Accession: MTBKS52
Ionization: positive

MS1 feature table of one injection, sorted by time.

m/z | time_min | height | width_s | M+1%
724.365 | 14.67 | 5.5e1 | 4 | -
665.355 | 14.67 | 4.1e1 | 12 | 42
624.824 | 14.67 | 3.3e1 | 3 | -
706.392 | 14.67 | 2.7e1 | 5 | -
829.506 | 14.67 | 2.3e1 | 7 | -
699.353 | 14.67 | 2.1e1 | 4 | -
647.370 | 14.67 | 2.0e1 | 9 | -
600.412 | 14.68 | 8.5e1 | 6 | 57
547.396 | 14.68 | 8.1e1 | 4 | -
615.396 | 14.68 | 7.5e1 | 6 | -
616.407 | 14.68 | 7.4e1 | 8 | -
754.508 | 14.68 | 6.6e1 | 3 | -
1021.438 | 14.68 | 5.8e1 | 4 | -
811.371 | 14.68 | 4.5e1 | 6 | -
383.683 | 14.68 | 3.8e1 | 8 | -
968.561 | 14.68 | 3.4e1 | 12 | -
911.296 | 14.68 | 2.6e1 | 7 | -
101.069 | 14.68 | 2.3e1 | 16 | -
413.276 | 14.68 | 2.2e1 | 6 | -
383.185 | 14.69 | 8.8e1 | 6 | 34
625.315 | 14.69 | 8.4e1 | 6 | -
624.313 | 14.69 | 7.7e1 | 6 | 55
615.404 | 14.69 | 7.2e1 | 13 | -
740.481 | 14.69 | 4.5e1 | 5 | -
384.181 | 14.69 | 4.3e1 | 5 | -
634.414 | 14.69 | 2.7e1 | 5 | -
737.912 | 14.69 | 2.3e1 | 4 | -
1247.622 | 14.69 | 2.2e1 | 5 | -
269.172 | 14.70 | 4.6e1 | 5 | -
431.225 | 14.70 | 4.1e1 | 3 | -
639.126 | 14.70 | 3.8e1 | 5 | -
512.233 | 14.70 | 3.5e1 | 6 | 40
354.333 | 14.70 | 3.1e1 | 4 | -
1249.634 | 14.70 | 2.9e1 | 6 | -
335.258 | 14.70 | 2.9e1 | 4 | -
1173.702 | 14.70 | 2.4e1 | 6 | -
991.539 | 14.70 | 2.3e1 | 5 | -
747.408 | 14.70 | 2.1e1 | 5 | -
540.194 | 14.71 | 6.6e1 | 3 | -
705.373 | 14.71 | 5.1e1 | 4 | -
564.545 | 14.71 | 2.5e1 | 7 | -
1175.711 | 14.71 | 2.2e1 | 4 | -
271.090 | 14.71 | 6.8e1 | 4 | 34
968.546 | 14.71 | 3.4e1 | 13 | -
626.315 | 14.71 | 3.4e1 | 5 | -
527.237 | 14.71 | 3.1e1 | 8 | -
580.571 | 14.71 | 2.1e1 | 7 | -
1023.449 | 14.72 | 5.8e1 | 9 | -
312.259 | 14.73 | 5.9e1 | 11 | -
568.578 | 14.73 | 2.4e1 | 5 | -
270.595 | 14.74 | 3.0e1 | 11 | -
101.072 | 14.74 | 2.0e1 | 3 | -
691.436 | 14.75 | 7.7e1 | 13 | -
749.432 | 14.75 | 2.6e1 | 6 | -
115.967 | 14.75 | 2.3e1 | 3 | -
540.191 | 14.76 | 6.2e1 | 15 | -
291.611 | 14.76 | 3.2e1 | 7 | -
566.561 | 14.76 | 2.5e1 | 8 | -
706.380 | 14.76 | 2.5e1 | 7 | -
609.202 | 14.76 | 2.5e1 | 5 | -
967.546 | 14.76 | 7.3e1 | 13 | -
284.911 | 14.76 | 3.7e1 | 4 | -
541.391 | 14.76 | 3.2e1 | 5 | -
624.819 | 14.76 | 3.1e1 | 5 | -
578.185 | 14.76 | 2.6e1 | 6 | -
1025.451 | 14.76 | 2.5e1 | 3 | -
691.448 | 14.77 | 8.5e1 | 6 | -
989.522 | 14.77 | 5.6e1 | 19 | -
616.406 | 14.77 | 4.7e1 | 3 | -
141.984 | 14.77 | 4.2e1 | 5 | -
269.077 | 14.77 | 3.2e1 | 5 | -
685.115 | 14.77 | 2.8e1 | 9 | -
715.207 | 14.77 | 2.1e1 | 4 | -
530.384 | 14.78 | 8.6e1 | 4 | -
508.265 | 14.78 | 6.7e1 | 3 | -
991.536 | 14.78 | 2.7e1 | 3 | -
513.224 | 14.78 | 2.3e1 | 7 | -
655.404 | 14.79 | 4.3e1 | 6 | -
540.547 | 14.79 | 2.1e1 | 6 | -
1023.462 | 14.80 | 4.7e1 | 3 | -
354.334 | 14.80 | 4.5e1 | 4 | -
692.447 | 14.80 | 3.4e1 | 12 | -
534.495 | 14.80 | 2.7e1 | 5 | -
851.528 | 14.80 | 2.4e1 | 4 | -
537.193 | 14.80 | 2.1e1 | 8 | -
567.331 | 14.80 | 2.1e1 | 5 | -
509.421 | 14.81 | 5.2e1 | 4 | -
689.485 | 14.81 | 3.3e1 | 3 | -
186.982 | 14.81 | 2.9e1 | 6 | -
868.542 | 14.81 | 2.7e1 | 3 | -
455.220 | 14.81 | 2.5e1 | 3 | -
620.611 | 14.81 | 2.2e1 | 6 | -
564.554 | 14.81 | 2.2e1 | 3 | -
449.259 | 14.82 | 7.9e1 | 18 | 31
568.582 | 14.82 | 2.0e1 | 3 | -
620.598 | 14.82 | 2.6e1 | 5 | -
684.153 | 14.82 | 2.4e1 | 2 | -
480.460 | 14.83 | 2.4e1 | 5 | -
143.960 | 14.84 | 6.0e1 | 26 | -
520.483 | 14.84 | 2.7e1 | 8 | -
